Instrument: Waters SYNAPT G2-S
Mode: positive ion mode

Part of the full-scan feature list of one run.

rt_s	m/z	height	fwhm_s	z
283	471.331	2.7e3	289	-
286	477.305	2.9e3	602	-
289	555.354	2.7e3	119	-
289	727.951	2.6e3	165	-
294	499.315	3.1e3	151	-
294	119.086	2.1e3	20	-
294	473.291	2.0e3	23	-
297	371.055	3.1e3	405	-
297	193.159	2.4e3	17	-
297	91.055	2.2e3	44	-
300	486.306	2.9e3	105	-
300	516.302	2.4e3	72	-
300	303.232	2.3e3	49	-
300	327.079	2.1e3	26	-
303	447.346	4.0e3	306	-
303	336.129	2.7e3	306	-
303	328.176	2.2e3	157	-
303	716.438	2.2e3	41	-
306	521.380	2.4e3	87	-
306	536.401	2.1e3	21	-
306	210.160	2.0e3	29	-
309	133.068	2.3e3	78	-
312	537.352	3.0e3	121	-
312	546.397	2.5e3	134	-
312	327.253	2.4e3	69	-
312	864.524	2.2e3	35	-
315	132.102	2.7e3	206	-
318	519.389	3.4e3	52	-
318	665.463	2.7e3	70	-
318	749.463	2.5e3	341	-
318	893.545	2.2e3	64	-
323	489.314	2.6e3	347	-
323	344.227	2.6e3	306	-
326	333.146	2.0e3	40	-
329	168.047	2.6e3	297	-
332	242.284	2.2e3	23	-
332	288.252	2.0e3	32	-
332	104.107	2.0e3	38	-
335	327.078	2.1e3	32	-
338	302.247	2.3e3	81	-
338	125.071	2.3e3	87	-
341	676.421	2.5e3	283	-
341	365.161	2.3e3	84	-
344	614.408	2.7e3	198	-
344	449.363	2.5e3	104	-
344	876.531	2.0e3	26	-
347	135.117	2.0e3	26	-
352	623.888	2.6e3	145	-
355	612.556	2.8e3	78	-
355	367.334	2.4e3	142	-
355	475.364	2.2e3	49	-
355	225.179	2.1e3	41	-
358	496.421	2.2e3	29	-
361	519.388	3.3e3	384	-
361	952.578	2.7e3	431	-
361	596.509	2.3e3	87	-
361	303.232	2.3e3	70	-
361	729.591	2.0e3	15	-
364	595.873	2.6e3	296	-
364	277.216	2.4e3	55	-
364	645.902	2.0e3	43	-
367	604.411	2.8e3	154	-
367	155.047	2.2e3	35	-
367	312.167	2.1e3	15	-
370	638.571	3.6e3	105	-
370	937.570	2.1e3	32	-
373	149.108	3.3e3	576	-
373	584.473	2.4e3	157	-
373	241.203	2.2e3	49	-
376	906.677	2.3e3	35	-
381	533.340	3.1e3	376	-
381	186.185	2.3e3	55	-
384	338.231	2.5e3	296	-
387	519.378	3.1e3	87	-
387	503.317	2.5e3	20	-
393	609.282	2.3e3	171	-
393	453.211	2.2e3	38	-
393	407.336	2.1e3	21	-
393	729.591	2.1e3	18	-
393	310.235	2.0e3	12	-
399	673.484	2.8e3	254	-
399	135.117	2.1e3	35	-
402	279.232	2.4e3	38	-
402	495.569	2.4e3	55	-
402	722.498	2.3e3	64	-
402	327.078	2.0e3	43	-
405	585.357	5.6e3	81	-
405	588.370	2.4e3	58	-
405	249.185	2.0e3	29	-
409	121.040	3.4e3	573	-
409	604.355	2.8e3	544	-
409	121.966	2.5e3	267	-
409	475.366	2.4e3	67	-
413	139.087	2.5e3	274	-
413	157.133	2.4e3	35	-
413	169.117	2.1e3	67	-
413	533.717	2.1e3	21	-
416	546.396	2.3e3	63	-
416	454.848	2.0e3	26	-
419	150.027	2.8e3	194	-
